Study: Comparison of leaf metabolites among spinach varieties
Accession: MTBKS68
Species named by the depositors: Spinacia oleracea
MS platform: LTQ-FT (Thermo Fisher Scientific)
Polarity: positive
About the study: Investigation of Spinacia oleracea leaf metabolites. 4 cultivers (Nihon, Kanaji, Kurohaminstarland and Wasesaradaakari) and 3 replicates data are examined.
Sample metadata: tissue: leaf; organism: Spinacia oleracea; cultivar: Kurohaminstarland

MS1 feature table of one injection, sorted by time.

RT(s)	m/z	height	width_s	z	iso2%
2610	780.630	9.6e3	24	-	-
2612	853.142	1.8e4	81	-	-
2613	615.490	3.5e4	86	-	-
2613	613.466	3.4e4	85	-	-
2613	957.066	3.0e4	48	-	-
2613	780.481	2.8e4	24	-	-
2613	778.601	1.5e4	26	-	-
2613	1133.745	1.2e4	64	-	-
2613	878.549	1.1e4	9	-	-
2613	778.659	7.9e3	17	-	-
2615	954.568	3.9e4	92	-	-
2615	376.043	3.2e4	6	-	-
2615	778.438	1.6e4	37	-	-
2615	391.283	1.1e4	11	-	-
2615	758.616	7.6e3	14	-	-
2616	778.406	6.8e3	22	-	-
2619	389.264	2.5e4	33	2	-
2619	938.549	1.2e4	44	-	-
2619	595.473	1.2e4	40	-	-
2621	758.585	3.1e4	9	-	-
2621	376.031	2.1e4	10	-	-
2621	975.547	2.0e4	44	-	-
2621	940.601	1.2e4	31	-	-
2622	609.264	2.0e4	193	-	-
2622	782.579	1.7e4	24	-	-
2622	306.742	1.5e4	26	-	-
2622	389.252	1.2e4	52	-	-
2624	390.769	2.0e4	82	-	-
2624	877.541	1.3e4	27	-	-
2624	376.023	6.9e3	12	-	-
2625	389.773	2.4e4	24	-	-
2625	480.283	1.2e4	16	-	-
2625	778.427	9.3e3	22	-	-
2627	781.495	2.8e4	18	-	-
2627	811.407	1.3e4	9	-	-
2627	1279.714	1.1e4	15	-	-
2627	394.326	9.5e3	10	-	-
2627	389.779	7.7e3	33	-	-
2627	782.593	6.5e3	19	-	-
2628	389.765	1.2e4	26	-	-
2628	779.590	1.0e4	17	-	-
2628	780.434	8.7e3	11	-	-
2630	1389.834	2.3e4	39	-	-
2630	188.019	1.2e4	21	-	-
2630	726.361	1.2e4	18	-	-
2630	878.546	1.1e4	9	-	-
2630	937.637	7.6e3	11	-	-
2630	390.253	4.8e3	8	-	-
2630	778.414	4.6e3	8	-	-
2631	390.781	2.5e4	19	-	-
2631	758.585	2.1e4	30	-	-
2631	852.807	1.4e4	9	-	-
2631	306.738	7.4e3	24	-	-
2633	394.328	1.1e4	12	-	-
2633	259.517	9.0e3	20	-	-
2633	714.522	8.3e3	12	-	-
2633	938.620	7.0e3	9	-	-
2636	236.184	4.1e4	52	-	-
2637	266.233	2.3e4	33	-	-
2637	522.356	1.7e4	12	-	-
2637	392.294	1.3e4	17	-	-
2639	1495.676	1.8e4	75	-	-
2639	394.317	1.1e4	31	-	-
2639	260.189	1.0e4	37	-	-
2640	376.042	2.9e4	12	-	-
2640	853.475	1.4e4	18	-	-
2640	1278.709	1.2e4	24	-	-
2640	811.381	8.5e3	42	-	-
2642	390.780	1.9e4	14	-	-
2642	188.019	9.6e3	30	-	-
2643	389.271	3.9e4	18	-	-
2643	843.456	1.1e4	37	-	-
2643	1103.703	1.1e4	12	-	-
2643	731.541	8.9e3	12	-	-
2643	954.517	5.6e3	11	-	-
2648	389.773	1.7e4	37	-	-
2649	759.589	1.1e4	25	-	-
2649	389.278	1.0e4	18	-	-
2651	235.165	5.2e3	21	-	-
2652	780.493	3.3e4	7	-	-
2652	376.042	3.1e4	9	-	-
2652	376.031	2.2e4	7	-	-
2652	782.578	1.1e4	22	-	-
2654	260.185	6.3e3	13	-	-
2655	235.182	1.4e4	4	-	-
2655	753.527	1.3e4	51	-	-
2655	304.641	8.9e3	16	-	-
2655	392.785	7.4e3	15	-	-
2657	382.029	1.5e4	50	-	-
2658	378.029	2.1e4	56	-	-
2658	754.539	2.1e4	103	-	-
2658	188.020	1.4e4	15	-	-
2658	878.045	1.3e4	64	-	-
2658	392.796	1.3e4	13	-	-
2658	852.806	1.1e4	12	-	-
2658	376.024	4.8e3	18	-	-
2660	236.184	4.3e4	21	-	-
2660	376.031	2.5e4	12	-	-
2661	390.260	6.6e3	24	-	-
2661	470.358	6.6e3	10	-	-
2663	389.278	8.4e3	10	-	-
2664	390.279	3.4e4	16	2	-
2664	389.273	2.4e4	9	-	-
2664	188.019	1.3e4	16	-	-
2666	785.524	1.1e4	24	-	-
2667	742.539	4.2e4	126	-	-
2667	1103.707	1.2e4	13	-	-
2669	541.282	2.2e4	16	-	-
2669	462.395	1.6e4	25	-	-
2669	810.880	1.3e4	37	-	-
2669	786.610	1.2e4	13	-	-
2670	779.526	3.5e4	24	-	-
2670	376.042	2.6e4	16	-	-
2670	726.360	1.3e4	22	-	-
2672	376.031	2.4e4	35	-	-
2672	142.097	1.6e4	10	-	-
2672	380.026	7.2e3	32	-	-
2673	392.295	3.8e4	7	-	-
2673	780.493	3.3e4	35	-	-
2673	390.280	3.1e4	10	-	-
2673	266.232	2.6e4	88	-	-
2673	779.479	1.0e4	35	-	-
2673	610.269	6.0e3	16	-	-
2676	142.097	1.8e4	14	-	-
2676	1279.207	9.7e3	7	-	-
2678	755.543	9.0e3	9	-	-
2679	1118.656	7.9e3	23	-	-
2681	143.118	6.4e3	12	-	-
2682	752.523	2.6e4	106	1	-
2682	743.542	2.2e4	60	-	-
2682	784.461	6.8e3	20	-	-
2682	540.600	6.4e3	51	-	-
2684	810.379	1.6e4	105	-	-
2684	394.333	1.2e4	14	-	-
2684	392.785	1.0e4	20	-	-
2684	389.278	9.4e3	13	-	-
2685	390.781	1.2e4	32	-	-
2687	392.796	2.5e4	23	-	-
2687	390.786	4.4e3	15	-	-
2690	142.097	1.8e4	11	-	-
2690	188.019	1.5e4	32	-	-
2691	390.278	2.3e4	42	-	-
2691	249.206	1.2e4	87	-	-
2691	781.479	7.0e3	11	-	-
2691	392.777	5.9e3	9	-	-
2693	522.356	2.3e4	20	-	-
2693	782.544	1.1e4	6	-	-
2693	784.506	1.0e4	35	-	-
2693	666.604	5.1e3	9	-	-
2694	376.042	2.6e4	17	1	-
2694	469.353	1.3e4	14	-	-
2694	188.019	9.6e3	6	-	-
2697	142.097	1.4e4	20	-	-
2697	392.274	7.5e3	63	-	-
2697	266.236	4.6e3	18	-	-
2701	787.561	9.9e3	50	-	-
2702	378.028	1.2e4	12	-	-
2704	784.635	1.7e4	122	-	-
2704	390.285	7.2e3	26	-	-
2705	411.770	1.2e4	14	-	-
2705	390.780	9.8e3	9	-	-
2707	1133.744	1.0e4	39	-	-
2708	390.279	2.0e4	12	2	-
2708	753.527	8.3e3	14	-	-
2710	728.523	9.1e3	15	-	-
2710	780.466	5.9e3	23	-	-
2713	786.609	1.4e4	38	-	-
2713	143.118	8.8e3	18	-	-
2714	780.601	7.1e3	14	-	-
2714	755.542	5.4e3	14	-	-
2716	142.097	1.5e4	14	-	-
2716	1141.659	9.7e3	25	-	-
2717	378.029	1.6e4	33	-	-
2717	785.639	7.5e3	23	-	-
2719	782.791	7.4e3	13	-	-
2721	235.179	2.5e4	11	-	-
2721	376.030	1.9e4	28	-	-
2721	601.435	1.3e4	17	-	-
2721	954.646	6.5e3	11	-	-
2722	236.184	3.4e4	22	-	-
2722	732.555	1.4e4	30	-	-
2722	188.019	1.3e4	29	-	-
2722	786.528	9.4e3	40	-	-
2724	750.507	3.8e4	56	1	-
2724	784.492	1.2e4	73	-	-
2724	392.276	8.8e3	33	-	-
2725	392.288	3.2e4	63	-	-
2725	643.588	1.6e4	44	-	-
2725	784.507	1.3e4	34	-	-
2725	901.665	1.1e4	24	-	-
2725	1388.831	1.0e4	14	-	-
2725	778.476	7.4e3	13	-	-
2727	376.031	2.3e4	55	-	-
2727	784.671	5.5e3	14	-	-
2728	392.301	2.6e4	47	-	-
2728	261.532	1.2e4	24	-	-
2728	781.494	1.0e4	36	-	-
2728	779.560	9.9e3	19	-	-
2728	602.412	9.1e3	30	-	-
2730	599.410	1.1e4	24	-	-
2730	392.774	5.5e3	10	-	-
2732	235.183	1.5e4	10	-	-
2732	610.268	6.2e3	29	-	-
2732	1125.687	6.1e3	8	-	-
2732	235.165	5.6e3	10	-	-
2733	822.543	1.3e4	21	-	-
2733	811.381	6.1e3	24	-	-
2735	266.232	2.9e4	21	-	-
2735	469.354	2.2e4	151	-	-
2735	601.435	1.7e4	14	-	-
2735	142.097	1.3e4	13	-	-
2735	784.480	8.0e3	49	-	-
2735	779.482	4.7e3	14	-	-
2736	603.432	1.8e4	44	-	-
2736	411.770	1.4e4	14	-	-
2736	784.506	1.3e4	42	-	-
2736	304.641	8.3e3	17	-	-
2736	390.285	6.1e3	44	-	-
2738	650.440	1.7e4	28	-	-
2738	601.409	1.5e4	38	-	-
2740	583.415	2.1e4	11	-	-
2740	551.351	1.3e4	14	-	-
2741	378.029	1.6e4	23	-	-
2743	236.184	4.0e4	6	-	-
2743	786.610	2.1e4	20	-	-
2743	781.575	1.7e4	38	-	-
2743	810.400	1.4e4	32	-	-
2743	188.020	1.2e4	19	-	-
2744	758.584	6.0e3	11	-	-
2746	142.097	1.2e4	20	-	-
2746	715.511	9.4e3	23	-	-
2746	540.600	8.6e3	23	-	-
2746	261.523	7.2e3	11	-	-
2746	376.023	4.8e3	11	-	-
2748	412.271	9.7e3	12	-	-
2748	784.702	4.4e3	8	-	-
2751	261.533	1.3e4	30	-	-
2753	392.803	1.0e4	51	-	-
2753	803.560	9.3e3	62	-	-
2753	392.275	7.1e3	59	-	-
2756	392.288	3.1e4	23	-	-
2758	781.494	7.9e3	23	-	-
2758	394.323	5.9e3	15	-	-
2759	376.042	2.9e4	99	-	-
2759	378.028	1.5e4	8	-	-
2759	784.509	1.2e4	66	-	-
2759	188.019	1.1e4	43	-	-
2759	551.351	8.8e3	25	-	-
2759	785.497	8.2e3	64	-	-
2759	143.118	6.6e3	18	-	-
2761	806.570	1.2e4	15	-	-
2761	644.592	1.0e4	20	-	-
2761	804.063	8.8e3	15	-	-
2763	142.098	3.6e3	10	-	-
2766	760.577	7.7e3	12	-	-
2766	784.441	5.1e3	23	-	-
2768	380.041	7.0e3	23	-	-
2768	784.719	5.6e3	15	-	-
2768	377.046	5.5e3	8	-	-
2768	782.526	4.8e3	15	-	-
2769	378.028	1.6e4	18	-	-
2769	412.271	8.3e3	13	-	-
2769	751.511	5.9e3	13	-	-
2771	822.543	1.1e4	91	-	-
2771	261.527	1.0e4	40	-	-
2771	1133.745	8.7e3	33	-	-
2771	787.581	8.3e3	13	-	-
2773	376.031	2.0e4	20	-	-
2773	249.206	1.3e4	58	-	-
2773	378.046	7.0e3	28	-	-
2774	871.573	7.9e3	10	-	-
2776	785.506	6.9e3	25	-	-
2776	811.382	5.7e3	15	-	-
2778	235.182	1.5e4	10	-	-
2778	142.097	1.1e4	13	-	-
2779	394.326	1.0e4	20	-	-
2779	784.469	6.6e3	42	-	-
2781	379.043	5.1e3	18	-	-
2783	565.405	2.0e4	10	-	-
2786	778.508	9.1e3	30	-	-
2786	758.539	6.5e3	53	-	-
2786	785.706	4.7e3	15	-	-
2788	411.770	1.6e4	60	-	-
2788	804.063	8.7e3	15	-	-
2791	541.281	2.7e4	35	-	-
2791	392.276	8.3e3	30	-	-
2791	760.576	8.0e3	10	-	-
2791	902.670	7.3e3	17	-	-
2793	784.418	4.7e3	10	-	-
2794	236.184	3.8e4	20	-	-
2794	1394.871	1.8e4	118	-	-
2794	378.029	1.5e4	33	-	-
2796	266.233	2.1e4	48	-	-
2796	602.439	9.0e3	37	-	-
2796	784.675	7.2e3	45	-	-
2796	376.024	5.8e3	8	-	-
2799	602.411	1.1e4	38	-	-
2801	392.301	3.1e4	16	2	-
2801	261.533	1.5e4	16	-	-
2801	806.570	1.3e4	58	-	-
2801	1071.908	1.2e4	10	3	-
2801	601.444	1.2e4	20	1	-
2801	143.118	7.7e3	23	-	-
2801	740.539	5.7e3	13	-	-
2801	758.541	5.2e3	18	-	-
2803	261.528	1.0e4	37	-	-
2803	1111.630	5.6e3	8	-	-
2804	728.524	2.4e4	72	1	-
2804	810.400	1.4e4	21	-	-
2804	784.481	9.5e3	67	-	-
2804	1141.663	9.3e3	53	-	-
2804	261.522	7.5e3	18	-	-
2807	601.408	2.3e4	35	-	-
2807	235.183	1.7e4	7	-	-
2807	954.617	1.2e4	21	-	-
2807	636.435	8.0e3	12	-	-
2807	392.776	5.6e3	38	-	-
2809	266.232	2.0e4	11	-	-
2809	583.415	1.9e4	13	-	-
2809	189.018	6.8e3	8	-	-
2811	1393.866	3.5e4	185	-	-
2811	392.288	3.3e4	58	-	-
2811	381.036	1.5e4	23	-	-
2811	394.327	1.0e4	17	-	-
2811	618.424	1.0e4	35	-	-
2811	304.642	7.5e3	17	-	-
2812	786.528	8.3e3	30	-	-
2812	740.496	7.5e3	31	-	-
2812	787.580	6.3e3	10	-	-
2814	394.336	6.9e3	12	-	-
2816	601.435	2.3e4	42	-	-
2816	635.432	1.7e4	29	-	-
2816	235.201	5.5e3	15	-	-
2817	1392.863	4.2e4	160	-	-
2817	617.420	3.1e4	37	-	-
2817	786.611	1.9e4	12	-	-
2817	378.029	1.6e4	13	-	-
2817	142.097	1.3e4	14	-	-
2817	188.019	1.1e4	29	-	-
2817	189.018	9.1e3	22	-	-
2817	470.357	8.3e3	17	-	-
2817	380.025	6.2e3	24	-	-
2817	784.660	5.4e3	14	-	-
2819	376.031	2.1e4	63	-	-
2819	599.410	1.6e4	40	-	-
2819	261.533	1.4e4	12	-	-
2819	412.271	9.5e3	14	-	-
2819	810.435	6.3e3	33	-	-
2821	266.233	2.0e4	52	-	-
2821	778.505	8.8e3	55	-	-
2823	716.551	5.3e3	10	-	-
2824	810.881	9.8e3	123	2	-
2824	378.021	5.5e3	21	-	-
2826	541.281	1.7e4	21	-	-
2826	784.708	4.4e3	17	-	-
2828	394.319	1.2e4	19	-	-
2829	784.650	8.9e3	33	-	-
2829	377.034	5.2e3	33	-	-
2833	411.770	1.3e4	19	-	-
2835	378.029	1.5e4	23	-	-
2835	716.498	8.9e3	65	-	-
2836	327.271	8.1e3	30	-	-
2836	380.039	5.2e3	25	-	-
2838	279.159	1.2e4	16	-	-
2838	142.097	1.0e4	43	-	-
2840	1140.659	2.6e4	156	1	-
2840	726.361	1.8e4	68	1	-
2840	352.244	1.0e4	20	-	-
2840	249.206	9.6e3	64	-	-
2840	742.539	8.3e3	12	-	-
2840	1133.748	7.5e3	18	-	-
2842	1214.784	1.2e4	23	-	-
2842	785.496	7.1e3	30	-	-
2844	901.666	1.7e4	51	-	-
2844	412.271	1.0e4	18	-	-
2844	1100.716	8.4e3	12	-	-
2845	1139.656	4.0e4	167	-	-
2845	236.184	3.7e4	23	-	-
2845	760.576	1.0e4	18	-	-
2845	599.410	7.1e3	18	-	-
2849	610.267	8.2e3	26	-	-
2849	784.669	5.6e3	12	-	-
2854	261.527	7.7e3	26	-	-
2856	394.328	9.2e3	14	-	-
2856	392.776	4.7e3	18	-	-
2858	541.281	1.8e4	21	-	-
2858	785.020	8.3e3	24	-	-
2858	758.542	5.4e3	55	-	-
2859	826.540	1.4e4	27	-	-
2859	189.018	8.5e3	19	-	-
2859	787.561	7.9e3	37	-	-
2859	784.468	7.8e3	10	-	-
2861	378.029	1.6e4	31	-	-
2861	380.025	5.6e3	15	-	-
2861	783.584	5.4e3	20	-	-
2863	784.712	7.3e3	22	-	-
2864	378.041	2.9e4	8	-	-
2864	392.803	1.6e4	17	-	-
2864	778.523	1.2e4	25	-	-
2864	810.401	1.0e4	26	-	-
